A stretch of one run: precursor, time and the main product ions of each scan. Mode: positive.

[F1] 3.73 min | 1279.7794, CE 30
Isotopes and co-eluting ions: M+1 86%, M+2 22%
1279.7792 = 94
1065.6509 = 17
864.5594 = 15
782.4870 = 13
581.3799 = 14
499.3023 = 26
298.2015 = 25
285.1805 = 21
216.1229 = 100
166.1586 = 19

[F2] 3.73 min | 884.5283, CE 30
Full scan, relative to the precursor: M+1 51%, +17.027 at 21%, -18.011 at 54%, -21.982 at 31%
884.5291 = 3
185.0761 = 3
184.0732 = 100

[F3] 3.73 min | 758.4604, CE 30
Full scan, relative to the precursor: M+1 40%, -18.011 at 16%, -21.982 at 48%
758.4702 = 6
699.3842 = 2
575.3870 = 4
185.0766 = 4
184.0731 = 100
86.0966 = 3

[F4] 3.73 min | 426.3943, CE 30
379.7220 = 51
216.1234 = 53
184.0746 = 98
95.0856 = 69
88.1121 = 100

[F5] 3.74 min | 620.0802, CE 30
184.0732 = 100
86.0963 = 2

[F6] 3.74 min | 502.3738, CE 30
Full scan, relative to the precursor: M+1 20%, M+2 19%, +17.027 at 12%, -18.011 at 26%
145.7043 = 53
88.1124 = 100
86.8479 = 50

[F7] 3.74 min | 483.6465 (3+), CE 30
585.3754 = 38
485.2900 = 36
483.6478 = 100
412.2744 = 52
391.7440 = 45
334.7270 = 70
284.6827 = 80
284.1844 = 46
216.1220 = 70
202.1083 = 53

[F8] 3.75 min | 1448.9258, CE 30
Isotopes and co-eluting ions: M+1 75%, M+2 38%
1148.7361 = 29
499.3040 = 37
467.3475 = 27
385.2687 = 43
298.2018 = 47
285.1803 = 60
216.1224 = 73
202.1076 = 28
184.1693 = 100
166.1589 = 64

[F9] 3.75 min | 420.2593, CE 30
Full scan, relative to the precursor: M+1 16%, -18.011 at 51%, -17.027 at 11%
418.3639 = 26
400.9953 = 28
381.0468 = 26
369.8780 = 26
283.9397 = 25
184.0739 = 44
171.1386 = 100

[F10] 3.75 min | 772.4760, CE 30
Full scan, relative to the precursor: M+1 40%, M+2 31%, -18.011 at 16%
772.4778 = 5
184.0732 = 100
184.0515 = 3
125.0005 = 2
104.1075 = 3
86.0964 = 3

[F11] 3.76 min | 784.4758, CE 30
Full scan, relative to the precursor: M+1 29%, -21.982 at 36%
784.4776 = 6
184.0732 = 100
124.9996 = 2
86.0965 = 4

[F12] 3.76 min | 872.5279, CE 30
872.5352 = 3
185.0766 = 5
184.0732 = 100
125.0001 = 3

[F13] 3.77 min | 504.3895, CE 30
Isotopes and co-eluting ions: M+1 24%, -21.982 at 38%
392.7415 = 27
138.0438 = 28
117.0542 = 30
102.1269 = 27
88.1121 = 63
59.0603 = 100

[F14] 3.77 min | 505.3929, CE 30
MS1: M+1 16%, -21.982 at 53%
168.0370 = 13
59.0603 = 100

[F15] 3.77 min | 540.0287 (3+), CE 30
585.3748 = 29
540.0289 = 100
506.6674 = 25
476.3168 = 29
375.7646 = 23
335.2298 = 23
334.7282 = 60
285.1830 = 21
284.6834 = 23
184.1693 = 26

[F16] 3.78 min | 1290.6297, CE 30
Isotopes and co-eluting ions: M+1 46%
760.1998 = 18
637.3049 = 96
581.2410 = 100
445.2852 = 15
360.8184 = 14
200.1523 = 15
184.0747 = 18

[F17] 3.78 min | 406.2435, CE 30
280.5351 = 98
196.2896 = 94
162.5050 = 100
161.3631 = 98
52.5332 = 95

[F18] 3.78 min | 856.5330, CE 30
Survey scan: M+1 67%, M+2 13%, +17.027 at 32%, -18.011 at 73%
856.5358 = 4
185.0766 = 3
184.0732 = 100

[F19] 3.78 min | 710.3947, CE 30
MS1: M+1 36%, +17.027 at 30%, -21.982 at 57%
651.3615 = 14
647.9061 = 11
527.3692 = 22
324.3134 = 11
184.0729 = 100

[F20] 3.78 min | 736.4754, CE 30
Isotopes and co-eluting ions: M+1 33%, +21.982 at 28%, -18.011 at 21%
658.4088 = 3
184.0731 = 100
86.0962 = 3

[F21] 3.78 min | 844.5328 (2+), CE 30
844.5298 = 9
826.5315 = 2
185.0771 = 4
184.0732 = 100

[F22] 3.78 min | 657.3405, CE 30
640.3229 = 38
598.3214 = 29
584.2519 = 26
583.2518 = 21
516.3757 = 20
474.3279 = 62
473.3247 = 19
210.8825 = 20
184.0732 = 100

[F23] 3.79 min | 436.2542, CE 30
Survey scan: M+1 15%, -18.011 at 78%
411.2526 = 64
205.1981 = 72
88.1117 = 100
73.8856 = 75

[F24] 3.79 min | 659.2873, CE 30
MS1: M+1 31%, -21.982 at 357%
551.6517 = 2
185.0766 = 2
184.0731 = 100
184.0517 = 4
180.0313 = 2
133.0859 = 3
89.0598 = 2

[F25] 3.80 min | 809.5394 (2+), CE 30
1151.7312 = 12
809.5392 = 100
759.4941 = 14
659.4468 = 14
658.9444 = 21
617.9062 = 16
517.3549 = 11
385.2700 = 10
184.1694 = 36
184.0730 = 20

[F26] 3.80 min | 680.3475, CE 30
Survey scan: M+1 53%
637.3027 = 12
581.2440 = 27
185.0760 = 8
184.0733 = 100
115.8576 = 4

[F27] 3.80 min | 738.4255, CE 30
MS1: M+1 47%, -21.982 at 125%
555.3653 = 4
185.0771 = 6
184.0945 = 2
184.0732 = 100
184.0517 = 3
115.9713 = 2
107.0938 = 2
102.1276 = 23
86.0964 = 3

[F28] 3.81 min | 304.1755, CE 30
95.0854 = 100
58.9305 = 43
54.9858 = 41

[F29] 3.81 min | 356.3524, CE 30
338.3419 = 100
184.0736 = 94
169.8608 = 38
132.9317 = 41
123.1164 = 54
87.8814 = 36
71.9573 = 41
53.0497 = 38

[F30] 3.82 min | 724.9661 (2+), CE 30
1151.7323 = 13
724.9662 = 100
617.9061 = 23
517.3546 = 20
476.3174 = 21
285.1815 = 13
216.1229 = 42
202.1073 = 17
184.1693 = 31
184.0730 = 22

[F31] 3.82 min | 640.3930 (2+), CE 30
982.5828 = 23
640.3929 = 55
533.8338 = 16
533.3327 = 34
485.2861 = 13
432.7820 = 22
391.7433 = 26
298.2010 = 18
216.1228 = 100
202.1072 = 21

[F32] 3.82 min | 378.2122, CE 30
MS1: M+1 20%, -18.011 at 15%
184.0729 = 100
177.1106 = 29
151.0726 = 29
133.0858 = 53
113.0598 = 38
99.0441 = 74
97.0644 = 30
95.0854 = 31
89.0599 = 100
71.0491 = 34

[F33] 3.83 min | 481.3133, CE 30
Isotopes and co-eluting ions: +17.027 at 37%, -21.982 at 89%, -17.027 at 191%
481.3091 = 100
188.2064 = 49
123.1168 = 48
109.1009 = 45
97.1009 = 44
89.0598 = 50
69.0566 = 41
59.0604 = 50

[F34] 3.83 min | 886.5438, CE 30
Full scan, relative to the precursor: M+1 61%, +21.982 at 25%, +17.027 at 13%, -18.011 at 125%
185.0768 = 2
184.0732 = 100
124.9996 = 2

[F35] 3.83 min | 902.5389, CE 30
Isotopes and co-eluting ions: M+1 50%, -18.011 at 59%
902.5503 = 3
185.0773 = 3
184.0732 = 100
124.9998 = 3

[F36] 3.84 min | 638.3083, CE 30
582.2422 = 9
581.2451 = 3
526.1833 = 4
393.0847 = 2
186.0773 = 3
185.0767 = 4
184.0731 = 100
90.0146 = 2
88.1114 = 2
86.0962 = 4

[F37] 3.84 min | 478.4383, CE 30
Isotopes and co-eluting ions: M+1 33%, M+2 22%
478.4381 = 100
281.7587 = 4
88.1115 = 7
59.0603 = 5

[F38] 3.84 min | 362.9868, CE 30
330.8673 = 83
313.8782 = 94
216.0191 = 89
191.1595 = 79
123.0142 = 79
99.0443 = 100

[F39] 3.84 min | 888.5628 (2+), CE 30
1593.9788 = 2
1592.9608 = 2
888.5681 = 24
298.2016 = 2
285.1815 = 3
216.1227 = 7
185.0769 = 4
184.0732 = 100

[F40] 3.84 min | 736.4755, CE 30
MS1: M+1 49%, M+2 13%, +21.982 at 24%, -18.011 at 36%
286.8547 = 4
190.9340 = 3
185.0774 = 10
184.0732 = 100
98.8579 = 3

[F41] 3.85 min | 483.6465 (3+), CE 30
1258.7928 = 44
483.6497 = 70
412.9422 = 43
412.2751 = 76
334.7289 = 70
285.1824 = 100
284.6839 = 95
283.1748 = 79
216.1226 = 71
184.1333 = 46

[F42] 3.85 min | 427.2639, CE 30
408.1685 = 19
258.7943 = 18
250.1579 = 18
216.1227 = 100
202.1085 = 63
184.1326 = 25
184.0717 = 22
143.0944 = 71
123.1169 = 73
85.0277 = 18

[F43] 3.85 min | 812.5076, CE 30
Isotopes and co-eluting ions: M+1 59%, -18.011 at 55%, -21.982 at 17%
812.5159 = 3
184.0732 = 100
86.0962 = 2

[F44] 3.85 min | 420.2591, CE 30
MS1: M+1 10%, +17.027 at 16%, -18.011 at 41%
178.2293 = 89
144.7209 = 71
109.1018 = 100
96.1423 = 78
93.3358 = 85
88.1119 = 97
81.1827 = 75
76.5961 = 74

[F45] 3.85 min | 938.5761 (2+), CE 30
1578.9326 = 10
938.5733 = 100
832.0201 = 9
831.5171 = 12
285.1823 = 13
216.1230 = 34
202.1065 = 16
184.1691 = 20
184.0730 = 33
166.1595 = 14

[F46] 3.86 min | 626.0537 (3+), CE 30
790.4911 = 31
789.9842 = 30
626.0527 = 95
555.3452 = 27
554.6688 = 28
485.2862 = 30
476.3201 = 27
216.1233 = 100
202.1075 = 62
184.1699 = 36

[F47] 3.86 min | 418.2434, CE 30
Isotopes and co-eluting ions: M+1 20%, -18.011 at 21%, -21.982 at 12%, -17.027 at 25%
246.0795 = 44
88.1122 = 100
51.7708 = 45

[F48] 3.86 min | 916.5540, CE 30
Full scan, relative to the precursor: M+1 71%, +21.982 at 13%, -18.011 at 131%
916.5576 = 3
185.0768 = 2
184.0732 = 100
125.0001 = 2

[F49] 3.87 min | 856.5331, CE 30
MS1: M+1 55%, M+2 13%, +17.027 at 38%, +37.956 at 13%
856.5284 = 5
810.4871 = 4
673.4470 = 2
185.0770 = 2
184.0733 = 100
124.9999 = 2

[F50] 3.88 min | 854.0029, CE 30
854.0087 = 2
285.1790 = 3
216.1230 = 11
202.1071 = 3
185.0761 = 8
184.0732 = 100
166.1587 = 2
123.1165 = 5

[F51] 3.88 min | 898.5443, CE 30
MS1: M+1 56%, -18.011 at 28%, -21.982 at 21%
898.5475 = 4
880.5408 = 2
715.4578 = 3
185.0780 = 4
184.0946 = 3
184.0732 = 100

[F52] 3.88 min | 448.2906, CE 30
208.1429 = 26
127.8550 = 28
105.0399 = 25
97.0648 = 35
88.1121 = 100

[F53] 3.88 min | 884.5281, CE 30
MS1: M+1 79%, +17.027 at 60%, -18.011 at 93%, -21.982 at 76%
185.0766 = 3
184.0731 = 100
125.0000 = 3

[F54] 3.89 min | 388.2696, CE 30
300.8362 = 21
282.6920 = 21
88.1115 = 100
59.0605 = 23

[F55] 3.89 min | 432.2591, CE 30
119.0853 = 69
113.0595 = 34
99.0433 = 37
88.1119 = 100
59.0599 = 30

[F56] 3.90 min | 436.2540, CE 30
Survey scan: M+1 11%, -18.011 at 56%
156.6487 = 94
99.0441 = 100
86.1789 = 89
85.3500 = 88
65.0621 = 80

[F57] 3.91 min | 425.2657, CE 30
332.3619 = 41
299.2589 = 100
184.0719 = 53
105.1347 = 39

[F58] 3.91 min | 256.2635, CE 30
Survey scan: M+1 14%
256.2639 = 100
233.4388 = 8
200.4243 = 8
159.5336 = 9
111.0433 = 8
65.4229 = 8
65.1384 = 8
58.7736 = 8
56.1481 = 8
54.9729 = 8

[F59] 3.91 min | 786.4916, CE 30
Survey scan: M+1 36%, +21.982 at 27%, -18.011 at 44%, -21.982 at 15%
603.4033 = 3
186.0799 = 2
185.0764 = 3
184.0947 = 3
184.0732 = 100
184.0521 = 3
86.0962 = 4

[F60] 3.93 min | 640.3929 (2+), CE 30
360.4096 = 35
337.0524 = 38
284.6814 = 42
216.1235 = 98
202.1096 = 56
184.0737 = 100
174.2975 = 38
171.3956 = 38
155.9441 = 38

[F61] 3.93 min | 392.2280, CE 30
219.7519 = 36
184.0727 = 38
149.0235 = 100
113.0593 = 34
111.0808 = 31
101.0597 = 51
97.0646 = 30
88.1120 = 83

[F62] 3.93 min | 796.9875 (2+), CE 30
796.9856 = 12
328.2122 = 4
298.2010 = 4
285.1815 = 5
246.1336 = 6
216.1239 = 8
185.0769 = 6
184.0731 = 100
184.0521 = 5
166.1595 = 3

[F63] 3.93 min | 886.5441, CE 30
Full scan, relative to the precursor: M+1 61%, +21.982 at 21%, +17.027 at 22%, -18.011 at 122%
185.0762 = 5
184.0732 = 100
124.9998 = 2

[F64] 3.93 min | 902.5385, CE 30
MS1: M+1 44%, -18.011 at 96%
719.4691 = 2
185.0769 = 4
184.0732 = 100
125.0000 = 3

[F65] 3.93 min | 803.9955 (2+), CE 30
1309.7842 = 9
803.9942 = 44
696.9350 = 8
596.3874 = 7
555.3469 = 7
298.2015 = 10
216.1231 = 33
202.1077 = 6
185.0769 = 7
184.0732 = 100

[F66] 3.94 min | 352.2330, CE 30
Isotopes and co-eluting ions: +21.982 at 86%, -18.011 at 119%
352.2288 = 100
89.0349 = 78
81.0196 = 80
80.8800 = 90

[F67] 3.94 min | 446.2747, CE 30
285.2877 = 34
146.9075 = 35
102.1275 = 47
88.1121 = 100

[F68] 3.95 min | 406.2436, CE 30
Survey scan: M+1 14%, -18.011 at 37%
375.7168 = 69
204.0693 = 62
168.0614 = 71
121.0989 = 59
104.1150 = 61
88.1119 = 100

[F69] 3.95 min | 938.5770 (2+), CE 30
1295.7800 = 9
938.5746 = 100
298.2026 = 10
285.1797 = 12
284.1848 = 14
216.1223 = 43
202.1075 = 14
184.1691 = 35
184.0730 = 34
166.1594 = 10

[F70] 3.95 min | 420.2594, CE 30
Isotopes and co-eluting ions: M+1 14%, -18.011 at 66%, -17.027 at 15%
390.6862 = 86
387.7527 = 70
327.0430 = 83
248.2475 = 86
195.0208 = 81
184.0744 = 86
169.1219 = 67
97.0648 = 88
88.1121 = 100

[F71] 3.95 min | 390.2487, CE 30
295.0706 = 55
184.0732 = 100
149.0233 = 100
121.1488 = 56
88.1123 = 91
56.0468 = 54

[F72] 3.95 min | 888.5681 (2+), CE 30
888.5699 = 28
781.5168 = 2
737.9791 = 2
696.9294 = 3
216.1224 = 8
202.1082 = 4
185.0766 = 8
184.1691 = 9
184.0731 = 100
166.1591 = 3

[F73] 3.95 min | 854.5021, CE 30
485.2847 = 3
298.2020 = 5
285.1817 = 5
216.1230 = 24
202.1072 = 7
185.0766 = 4
184.0732 = 100
166.1582 = 4
159.0653 = 4
123.1166 = 11

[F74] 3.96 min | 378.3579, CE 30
113.0593 = 100
101.0591 = 69
99.0441 = 95
97.0642 = 66
59.0495 = 57

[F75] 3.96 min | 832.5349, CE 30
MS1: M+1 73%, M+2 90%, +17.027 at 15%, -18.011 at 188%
832.5327 = 3
744.4481 = 4
185.0767 = 4
184.0732 = 100
124.9998 = 2

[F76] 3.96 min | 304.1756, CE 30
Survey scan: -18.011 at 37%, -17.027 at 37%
261.9872 = 81
136.9484 = 99
135.2915 = 100
56.7285 = 97
56.5677 = 85

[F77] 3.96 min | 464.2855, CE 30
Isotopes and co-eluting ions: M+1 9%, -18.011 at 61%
275.7037 = 100
117.8960 = 88
101.2842 = 94
97.0644 = 85

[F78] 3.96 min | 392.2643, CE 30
387.3587 = 39
184.0736 = 68
150.0267 = 43
149.0237 = 100
113.0602 = 70
113.0235 = 44
99.0440 = 64
97.0642 = 63
88.1119 = 90
69.0698 = 40

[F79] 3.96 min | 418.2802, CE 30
120.6330 = 62
102.1279 = 79
88.1121 = 100
86.9533 = 55
85.4431 = 54

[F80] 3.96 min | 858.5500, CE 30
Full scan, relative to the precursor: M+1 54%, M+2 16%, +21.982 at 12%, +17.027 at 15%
185.0763 = 9
184.0732 = 100
184.0517 = 3
124.9996 = 2

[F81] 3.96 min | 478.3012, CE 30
328.8228 = 71
325.7986 = 60
59.0602 = 100
59.0065 = 67

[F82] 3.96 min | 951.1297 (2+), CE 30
1719.0854 = 11
1718.1089 = 13
1435.9069 = 9
1434.9011 = 9
951.1285 = 100
800.5357 = 9
658.9454 = 10
385.2700 = 14
184.0730 = 23
166.1586 = 9

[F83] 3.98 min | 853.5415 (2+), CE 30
853.5435 = 4
391.7436 = 2
298.2001 = 2
216.1233 = 8
185.0767 = 5
184.0732 = 100

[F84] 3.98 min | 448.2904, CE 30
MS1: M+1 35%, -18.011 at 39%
124.9096 = 27
123.0811 = 22
98.0943 = 21
88.1120 = 100

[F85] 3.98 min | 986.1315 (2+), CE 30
986.1320 = 100
485.2855 = 24
423.3228 = 26
341.2441 = 29
312.7137 = 19
298.2008 = 36
285.1803 = 31
216.1229 = 53
202.1075 = 35
166.1587 = 58

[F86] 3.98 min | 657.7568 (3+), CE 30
657.7585 = 100
586.3853 = 15
485.2833 = 22
454.3030 = 17
313.2174 = 14
312.7142 = 38
284.1863 = 15
216.1230 = 44
202.1068 = 38
184.0733 = 30

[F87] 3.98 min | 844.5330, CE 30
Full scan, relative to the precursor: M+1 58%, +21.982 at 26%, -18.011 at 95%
341.3022 = 2
185.0770 = 3
184.0732 = 100
124.9998 = 2

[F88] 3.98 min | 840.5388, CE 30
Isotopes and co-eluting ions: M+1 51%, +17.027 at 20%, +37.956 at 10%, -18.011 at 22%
840.5325 = 3
657.4678 = 3
185.0769 = 4
184.0731 = 100
124.9995 = 2

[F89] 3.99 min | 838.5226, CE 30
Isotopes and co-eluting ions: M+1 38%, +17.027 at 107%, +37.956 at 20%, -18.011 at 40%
838.5344 = 4
655.4511 = 4
185.0771 = 3
184.0731 = 100
124.9999 = 3

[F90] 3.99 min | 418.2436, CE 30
375.3206 = 36
345.0721 = 35
88.1119 = 100
53.0086 = 36
51.9192 = 36

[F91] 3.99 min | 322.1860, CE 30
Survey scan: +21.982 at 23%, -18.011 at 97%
307.9320 = 86
172.0904 = 90
66.0699 = 100
56.2225 = 95

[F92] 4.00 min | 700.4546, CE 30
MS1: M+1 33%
700.4563 = 5
184.0732 = 100

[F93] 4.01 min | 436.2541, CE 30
347.9131 = 86
278.0529 = 77
99.0437 = 100
95.8692 = 92

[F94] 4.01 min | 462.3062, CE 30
317.2179 = 55
124.8666 = 67
123.0807 = 65
93.0698 = 57
88.1120 = 100

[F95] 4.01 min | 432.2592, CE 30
365.0719 = 34
135.0805 = 37
119.0854 = 32
96.9106 = 35
93.9118 = 28
88.1121 = 100
50.9959 = 29

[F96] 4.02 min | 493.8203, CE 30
353.3066 = 100
292.9253 = 48
216.1222 = 44
184.1973 = 37
147.9091 = 39
140.9884 = 37
123.1169 = 98

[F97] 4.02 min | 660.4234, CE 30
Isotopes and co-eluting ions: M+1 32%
660.4214 = 5
184.0733 = 100
86.0962 = 3

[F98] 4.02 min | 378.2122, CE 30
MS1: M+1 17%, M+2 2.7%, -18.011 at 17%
350.2218 = 54
290.0795 = 44
184.0744 = 73
113.0596 = 56
106.9529 = 49
99.0439 = 100
97.0651 = 61
88.1121 = 46
87.9398 = 44
57.0334 = 54

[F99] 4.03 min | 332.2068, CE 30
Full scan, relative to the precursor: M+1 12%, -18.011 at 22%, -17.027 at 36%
332.2093 = 100
322.0763 = 42
178.2310 = 40
88.1122 = 52

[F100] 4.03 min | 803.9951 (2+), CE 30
1310.8214 = 3
1026.5992 = 3
803.9941 = 16
696.9407 = 4
555.3482 = 3
298.2030 = 5
216.1239 = 10
185.0774 = 8
184.0732 = 100
184.0518 = 3

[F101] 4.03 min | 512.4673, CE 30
512.4701 = 100
412.3796 = 37
327.2024 = 18
312.3257 = 14
177.1135 = 12
133.0862 = 43
89.0597 = 36
82.0939 = 12
59.0604 = 16

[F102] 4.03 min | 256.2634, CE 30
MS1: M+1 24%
256.2629 = 100
134.1036 = 9
114.0507 = 10
68.8647 = 10
56.2035 = 10
50.5011 = 12

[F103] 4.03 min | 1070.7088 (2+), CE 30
1070.7192 = 35
1035.7178 = 35
1034.7100 = 100
1033.7002 = 53
800.5330 = 12
385.2707 = 10
341.2403 = 12
285.1824 = 12
184.1698 = 23
166.1591 = 22

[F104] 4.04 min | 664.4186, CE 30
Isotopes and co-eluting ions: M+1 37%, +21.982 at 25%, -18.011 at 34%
552.5428 = 2
186.0785 = 4
185.0765 = 8
184.0732 = 100
86.0966 = 3

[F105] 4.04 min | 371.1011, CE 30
366.7706 = 49
342.7822 = 40
184.0730 = 100
88.1119 = 50
63.9029 = 44

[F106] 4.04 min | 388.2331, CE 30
124.5554 = 25
98.6579 = 25
94.1848 = 26
88.1121 = 100
82.5528 = 25
59.6638 = 23

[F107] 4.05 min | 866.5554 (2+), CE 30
1435.9191 = 12
866.5566 = 100
759.4928 = 12
385.2702 = 15
298.2010 = 16
285.1821 = 13
216.1227 = 51
202.1072 = 18
184.0732 = 56
166.1589 = 13

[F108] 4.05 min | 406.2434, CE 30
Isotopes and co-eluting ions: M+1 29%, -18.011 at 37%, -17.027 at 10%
153.9793 = 71
149.9798 = 67
88.1123 = 100
57.0886 = 60

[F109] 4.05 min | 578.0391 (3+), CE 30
775.4780 = 27
774.9754 = 29
578.0402 = 100
485.2921 = 40
391.7436 = 31
334.7269 = 51
285.1848 = 25
284.1871 = 27
216.1227 = 84
202.1079 = 48

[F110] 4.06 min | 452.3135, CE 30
411.2343 = 52
281.3038 = 100
123.1174 = 61
121.0477 = 57
92.8646 = 52
89.0589 = 71

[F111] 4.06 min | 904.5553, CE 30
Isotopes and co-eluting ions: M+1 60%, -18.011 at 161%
721.4703 = 3
185.0768 = 5
184.0948 = 2
184.0732 = 100
184.0520 = 4

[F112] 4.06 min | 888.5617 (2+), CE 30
888.5613 = 16
801.2806 = 2
216.1232 = 2
185.0772 = 3
184.0732 = 100

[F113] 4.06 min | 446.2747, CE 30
217.0707 = 29
170.9388 = 25
102.1265 = 29
88.1120 = 100
68.9095 = 26

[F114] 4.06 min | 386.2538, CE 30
184.0719 = 45
115.0874 = 38
102.1278 = 49
88.1119 = 100

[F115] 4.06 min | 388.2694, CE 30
198.9070 = 19
107.4913 = 17
88.1120 = 100
57.6736 = 20

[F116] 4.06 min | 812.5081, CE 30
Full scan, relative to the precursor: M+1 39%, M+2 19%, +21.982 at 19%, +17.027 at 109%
812.5197 = 3
184.0945 = 2
184.0732 = 100
184.0520 = 3
86.0963 = 4

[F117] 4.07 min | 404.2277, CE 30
277.5908 = 28
132.3755 = 25
121.3607 = 25
115.0761 = 30
88.1120 = 100
84.9493 = 27
71.6215 = 26

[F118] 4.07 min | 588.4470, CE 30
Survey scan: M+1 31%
338.4986 = 6
203.8771 = 5
164.7281 = 6
118.2098 = 5
111.3513 = 5
107.8514 = 6
102.2517 = 6
88.1118 = 100
68.1627 = 5

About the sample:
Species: Caenorhabditis elegans
MS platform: Thermo Orbitrap ID-X Tribrid
Study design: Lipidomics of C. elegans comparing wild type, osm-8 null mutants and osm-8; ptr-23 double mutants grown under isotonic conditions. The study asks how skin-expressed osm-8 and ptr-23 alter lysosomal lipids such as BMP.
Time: day 1 adult
Medium: NGM plates with OP50, 51 mM NaCl
Genotype: osm-8(dr170) mutant
Method: positive mode lipidomics, C18
Material: whole worms (day 1 adults)
Data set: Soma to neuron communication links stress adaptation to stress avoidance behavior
